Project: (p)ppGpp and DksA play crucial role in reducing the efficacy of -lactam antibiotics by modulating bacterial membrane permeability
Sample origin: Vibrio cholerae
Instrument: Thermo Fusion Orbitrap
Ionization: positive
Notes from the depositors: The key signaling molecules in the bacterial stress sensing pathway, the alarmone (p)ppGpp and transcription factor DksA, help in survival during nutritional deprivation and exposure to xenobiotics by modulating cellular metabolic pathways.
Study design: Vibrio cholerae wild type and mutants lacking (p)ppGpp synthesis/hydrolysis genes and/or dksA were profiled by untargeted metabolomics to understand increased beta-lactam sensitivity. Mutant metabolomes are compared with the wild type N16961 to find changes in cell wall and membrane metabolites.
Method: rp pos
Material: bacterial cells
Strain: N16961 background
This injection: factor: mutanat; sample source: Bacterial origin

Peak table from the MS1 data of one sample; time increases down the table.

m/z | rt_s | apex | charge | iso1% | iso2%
522.4599 | 611 | 2.6e4 | - | - | -
272.2042 | 611 | 1.4e4 | - | - | -
372.7280 | 611 | 1.3e4 | - | - | -
554.3713 | 611 | 1.3e4 | - | - | -
549.4157 | 611 | 1.3e4 | - | - | -
98.9843 | 611 | 1.1e4 | - | - | -
356.3524 | 611 | 1.1e4 | - | - | -
140.9525 | 611 | 9.4e3 | - | - | -
313.1986 | 611 | 9.3e3 | - | - | -
217.1587 | 612 | 3.0e4 | - | - | -
325.1773 | 612 | 1.0e4 | - | - | -
507.2694 | 612 | 1.0e4 | - | - | -
304.2306 | 612 | 8.2e3 | - | - | -
352.2484 | 614 | 3.0e4 | - | - | -
517.2798 | 614 | 2.8e4 | - | - | -
529.8806 | 614 | 2.4e4 | 2 | 58 | -
575.3919 | 614 | 2.4e4 | - | - | -
551.8936 | 614 | 2.2e4 | 2 | 74 | -
434.3607 | 614 | 1.6e4 | - | - | -
532.3584 | 614 | 1.5e4 | - | - | -
317.2111 | 614 | 1.2e4 | - | - | -
527.4030 | 616 | 1.2e4 | - | - | -
257.1900 | 616 | 1.2e4 | - | - | -
225.1851 | 616 | 1.1e4 | - | - | -
195.1744 | 618 | 3.3e4 | - | - | -
539.2616 | 618 | 2.9e4 | - | - | -
495.4408 | 618 | 2.7e4 | - | - | -
315.1946 | 618 | 2.5e4 | - | - | -
389.1119 | 618 | 2.2e4 | - | - | -
411.0939 | 618 | 2.1e4 | - | - | -
289.2163 | 618 | 1.6e4 | - | - | -
297.0825 | 618 | 1.4e4 | - | - | -
513.3189 | 618 | 1.3e4 | - | - | -
257.1359 | 618 | 1.2e4 | - | - | -
130.1591 | 618 | 8.1e3 | - | - | -
370.3316 | 620 | 2.3e4 | - | - | -
603.5349 | 620 | 2.2e4 | - | - | -
353.3050 | 620 | 2.1e4 | - | - | -
499.2689 | 620 | 2.0e4 | - | - | -
510.3453 | 620 | 1.9e4 | 2 | 58 | -
778.5594 | 620 | 1.1e4 | - | - | -
247.2269 | 620 | 1.1e4 | - | - | -
408.3085 | 621 | 2.9e4 | - | - | -
401.1670 | 621 | 2.7e4 | - | - | -
507.8675 | 621 | 2.6e4 | 2 | 54 | -
357.2611 | 621 | 2.1e4 | - | - | -
313.2347 | 621 | 2.1e4 | - | - | -
269.2106 | 621 | 1.9e4 | - | - | -
488.3321 | 621 | 1.7e4 | 2 | 60 | -
234.0972 | 621 | 1.5e4 | - | - | -
485.2875 | 621 | 1.5e4 | - | - | -
696.4664 | 621 | 1.3e4 | - | - | -
387.1513 | 621 | 1.3e4 | - | - | -
505.3895 | 621 | 1.2e4 | - | - | -
552.5069 | 623 | 3.3e4 | - | - | -
746.5686 | 623 | 3.0e4 | - | - | -
484.3847 | 623 | 2.8e4 | - | - | -
445.3138 | 623 | 2.7e4 | - | - | -
401.2875 | 623 | 2.3e4 | - | - | -
485.8544 | 623 | 2.2e4 | 2 | 72 | -
465.3894 | 623 | 2.1e4 | - | - | -
489.3402 | 623 | 2.0e4 | - | - | -
533.3665 | 623 | 1.9e4 | - | - | -
440.3584 | 623 | 1.6e4 | - | - | -
565.5666 | 623 | 1.5e4 | - | - | -
497.2795 | 623 | 1.2e4 | - | - | -
528.4108 | 625 | 2.4e4 | - | - | -
589.5189 | 625 | 2.1e4 | 1 | 48 | -
572.4369 | 625 | 2.0e4 | - | - | -
616.4633 | 625 | 2.0e4 | - | - | -
577.3925 | 625 | 1.9e4 | - | - | -
797.5311 | 625 | 1.7e4 | - | - | -
761.5322 | 625 | 1.5e4 | - | - | -
466.3192 | 625 | 1.5e4 | - | - | -
444.4048 | 625 | 1.5e4 | - | - | -
305.2453 | 625 | 1.3e4 | - | - | -
733.5213 | 625 | 1.2e4 | - | - | -
496.4444 | 625 | 1.2e4 | - | - | -
792.5751 | 625 | 1.1e4 | - | - | -
273.2214 | 625 | 9.9e3 | - | - | -
130.9630 | 625 | 8.4e3 | - | - | -
745.4999 | 627 | 2.9e4 | 1 | 49 | -
586.5407 | 627 | 2.7e4 | 1 | 50 | -
582.5094 | 627 | 2.2e4 | 1 | 38 | -
783.5150 | 627 | 2.2e4 | 1 | 38 | -
762.5025 | 627 | 2.2e4 | 1 | 62 | -
399.3946 | 627 | 2.1e4 | - | - | -
463.8413 | 627 | 1.9e4 | - | - | -
390.2851 | 627 | 1.8e4 | - | - | -
734.5337 | 627 | 1.7e4 | - | - | -
652.4552 | 627 | 1.7e4 | - | - | -
267.0327 | 627 | 1.5e4 | - | - | -
726.4682 | 627 | 1.4e4 | - | - | -
689.4375 | 627 | 1.4e4 | - | - | -
354.3731 | 627 | 1.3e4 | - | - | -
791.4813 | 627 | 1.1e4 | - | - | -
233.1901 | 627 | 8.6e3 | - | - | -
386.7325 | 628 | 2.9e4 | 2 | 48 | -
587.4649 | 628 | 2.4e4 | 1 | 45 | -
277.2165 | 628 | 1.4e4 | - | - | -
